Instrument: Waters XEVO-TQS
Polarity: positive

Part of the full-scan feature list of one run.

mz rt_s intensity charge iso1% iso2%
130.149 422 3.8e7 - - -
129.829 422 3.8e7 - - -
148.268 422 3.7e7 - - -
130.213 422 3.6e7 - - -
129.893 422 3.5e7 - - -
147.692 422 3.3e7 - - -
129.701 422 2.6e7 - - -
147.756 425 3.8e7 - - -
130.021 428 3.7e7 - - -
129.957 428 3.4e7 - - -
148.332 428 3.2e7 - - -
268.050 438 3.2e7 - - -
267.666 441 2.7e7 - - -
267.986 444 3.3e7 - - -
267.922 450 3.3e7 - - -
251.085 463 2.7e7 - - -
144.939 479 3.4e7 - - -
145.067 479 3.3e7 - - -
144.875 479 3.3e7 - - -
145.003 479 3.3e7 - - -
144.811 479 3.2e7 - - -
145.131 479 3.2e7 - - -
144.747 479 3.1e7 - - -
145.195 479 2.8e7 - - -
240.010 482 1.1e8 - - -
240.138 482 1.1e8 - - -
240.074 482 1.0e8 - - -
239.946 482 1.0e8 - - -
239.882 482 1.0e8 - - -
240.202 482 9.7e7 - - -
239.818 482 9.6e7 - - -
240.266 482 8.6e7 - - -
240.330 482 6.4e7 - - -
240.394 482 4.3e7 - - -
240.458 482 2.7e7 - - -
684.002 558 1.3e8 - - -
684.066 558 1.3e8 - - -
683.874 558 1.3e8 - - -
683.810 558 1.3e8 - - -
684.130 558 1.3e8 - - -
683.938 558 1.3e8 - - -
683.746 558 1.3e8 - - -
683.682 558 1.3e8 - - -
684.195 558 1.2e8 - - -
683.618 558 1.2e8 - - -
684.322 558 1.2e8 - - -
684.258 558 1.2e8 - - -
683.554 558 1.1e8 - - -
684.387 558 1.1e8 - - -
684.963 558 1.0e8 - - -
684.899 558 1.0e8 - - -
685.027 558 1.0e8 - - -
684.771 558 1.0e8 - - -
684.450 558 9.8e7 - - -
684.835 558 9.8e7 - - -
684.514 558 9.7e7 - - -
684.579 558 9.6e7 - - -
683.490 558 9.5e7 - - -
684.706 558 9.4e7 - - -
685.091 558 9.2e7 - - -
684.643 558 9.0e7 - - -
685.155 558 8.7e7 - - -
685.219 558 8.6e7 - - -
683.426 558 8.2e7 - - -
685.795 558 8.0e7 - - -
685.603 558 7.9e7 - - -
685.923 558 7.9e7 - - -
685.667 558 7.8e7 - - -
685.283 558 7.7e7 - - -
686.051 558 7.7e7 - - -
685.987 558 7.5e7 - - -
685.731 558 7.5e7 - - -
685.475 558 7.4e7 - - -
685.859 558 7.3e7 - - -
685.539 558 7.3e7 - - -
685.411 558 7.3e7 - - -
685.347 558 7.0e7 - - -
686.179 558 6.9e7 - - -
686.115 558 6.9e7 - - -
686.243 558 6.5e7 - - -
686.307 558 5.9e7 - - -
686.371 558 5.3e7 - - -
683.362 558 4.6e7 - - -
686.435 558 4.3e7 - - -
686.499 558 3.9e7 - - -
687.011 558 3.9e7 - - -
686.627 558 3.7e7 - - -
686.691 558 3.6e7 - - -
686.819 558 3.5e7 - - -
687.075 558 3.4e7 - - -
687.139 558 3.3e7 - - -
686.755 558 3.2e7 - - -
687.267 558 2.8e7 - - -
687.203 558 2.8e7 - - -
759.275 561 1.3e8 - - -
761.195 561 5.5e7 - - -
761.707 561 3.4e7 - - -
758.379 564 1.3e8 - - -
758.315 564 1.3e8 - - -
758.251 564 1.3e8 - - -
758.187 564 1.3e8 - - -
758.123 564 1.3e8 - - -
758.059 564 1.3e8 - - -
757.995 564 1.3e8 - - -
757.931 564 1.3e8 - - -
757.867 564 1.3e8 - - -
757.803 564 1.3e8 - - -
757.675 564 1.3e8 - - -
757.611 564 1.3e8 - - -
757.547 564 1.3e8 - - -
758.443 564 1.3e8 - - -
758.891 564 1.3e8 - - -
758.763 564 1.3e8 - - -
758.571 564 1.3e8 - - -
757.739 564 1.3e8 - - -
758.635 564 1.3e8 - - -
758.827 564 1.3e8 - - -
758.955 564 1.3e8 - - -
759.083 564 1.3e8 - - -
758.699 564 1.3e8 - - -
759.019 564 1.3e8 - - -
758.507 564 1.3e8 - - -
757.483 564 1.3e8 - - -
759.147 564 1.3e8 - - -
759.723 564 1.3e8 - - -
759.915 564 1.3e8 - - -
759.531 564 1.3e8 - - -
759.467 564 1.3e8 - - -
759.851 564 1.3e8 - - -
759.403 564 1.3e8 - - -
760.107 564 1.3e8 - - -
759.979 564 1.3e8 - - -
759.787 564 1.3e8 - - -
759.211 564 1.3e8 - - -
759.659 564 1.3e8 - - -
760.043 564 1.2e8 - - -
757.419 564 1.2e8 - - -
759.339 564 1.2e8 - - -
759.595 564 1.2e8 - - -
760.171 564 1.1e8 - - -
760.235 564 1.1e8 - - -
760.299 564 1.0e8 - - -
760.363 564 9.5e7 - - -
760.427 564 8.7e7 - - -
757.355 564 7.6e7 - - -
760.491 564 7.3e7 - - -
760.619 564 7.1e7 - - -
760.555 564 7.1e7 - - -
760.875 564 7.0e7 - - -
760.747 564 6.9e7 - - -
761.067 564 6.8e7 - - -
760.683 564 6.8e7 - - -
761.003 564 6.8e7 - - -
760.939 564 6.5e7 - - -
760.811 564 6.4e7 - - -
761.131 564 6.2e7 - - -
761.259 564 4.9e7 - - -
761.323 564 4.6e7 - - -
761.387 564 4.3e7 - - -
757.291 564 4.1e7 - - -
761.451 564 3.9e7 - - -
761.515 564 3.7e7 - - -
761.963 564 3.5e7 - - -
761.579 564 3.5e7 - - -
761.643 564 3.4e7 - - -
761.771 564 3.3e7 - - -
761.835 564 3.3e7 - - -
761.899 564 3.2e7 - - -
762.091 564 3.1e7 - - -
762.027 564 3.0e7 - - -
762.155 564 2.9e7 - - -
762.283 564 2.8e7 - - -
798.831 564 2.7e7 - - -
831.794 571 1.3e8 - - -
831.922 571 1.3e8 - - -
831.986 571 1.3e8 - - -
831.858 571 1.3e8 - - -
832.050 571 1.3e8 - - -
831.730 571 1.3e8 - - -
831.666 571 1.3e8 - - -
832.114 571 1.3e8 - - -
831.602 571 1.3e8 - - -
832.434 571 1.3e8 - - -
832.306 571 1.3e8 - - -
832.178 571 1.2e8 - - -
832.754 571 1.2e8 - - -
832.242 571 1.2e8 - - -
833.010 571 1.2e8 - - -
831.538 571 1.2e8 - - -
832.626 571 1.2e8 - - -
832.882 571 1.2e8 - - -
832.370 571 1.2e8 - - -
833.074 571 1.2e8 - - -
832.498 571 1.1e8 - - -
832.818 571 1.1e8 - - -
832.562 571 1.1e8 - - -
832.946 571 1.1e8 - - -
832.690 571 1.1e8 - - -
833.138 571 1.1e8 - - -
833.906 571 1.1e8 - - -
834.034 571 1.0e8 - - -
833.202 571 1.0e8 - - -
833.778 571 1.0e8 - - -
833.394 571 1.0e8 - - -
833.266 571 1.0e8 - - -
833.714 571 1.0e8 - - -
831.474 571 1.0e8 - - -
833.458 571 1.0e8 - - -
833.650 571 1.0e8 - - -
833.970 571 1.0e8 - - -
833.522 571 1.0e8 - - -
833.842 571 1.0e8 - - -
833.586 571 9.9e7 - - -
834.098 571 9.9e7 - - -
833.330 571 9.9e7 - - -
834.162 571 8.6e7 - - -
831.410 571 8.5e7 - - -
834.226 571 8.0e7 - - -
834.290 571 7.3e7 - - -
834.354 571 7.0e7 - - -
834.418 571 6.7e7 - - -
834.610 571 6.2e7 - - -
834.482 571 6.0e7 - - -
831.346 571 6.0e7 - - -
834.674 571 5.9e7 - - -
834.930 571 5.8e7 - - -
834.738 571 5.8e7 - - -
834.546 571 5.7e7 - - -
834.802 571 5.5e7 - - -
834.866 571 5.5e7 - - -
835.058 571 5.4e7 - - -
835.122 571 5.1e7 - - -
834.994 571 4.8e7 - - -
835.186 571 4.7e7 - - -
835.314 571 4.5e7 - - -
835.250 571 4.0e7 - - -
835.378 571 3.4e7 - - -
831.282 571 3.2e7 - - -
835.442 571 3.1e7 - - -
835.506 571 3.0e7 - - -
835.762 571 3.0e7 - - -
835.570 571 2.9e7 - - -
835.890 571 2.8e7 - - -
835.698 571 2.7e7 - - -
835.634 571 2.7e7 - - -
836.082 571 2.6e7 - - -
570.387 583 3.6e7 - - -
610.329 647 6.1e7 - - -
610.521 647 5.1e7 - - -
610.073 653 9.0e7 - - -
609.817 653 8.8e7 - - -
610.905 653 5.3e7 - - -
611.417 653 3.8e7 - - -
535.885 656 4.4e7 - - -
610.457 659 5.7e7 - - -
536.205 665 3.8e7 - - -
535.821 672 4.3e7 - - -
536.077 675 4.2e7 - - -
536.397 675 2.8e7 - - -
609.753 678 8.0e7 - - -
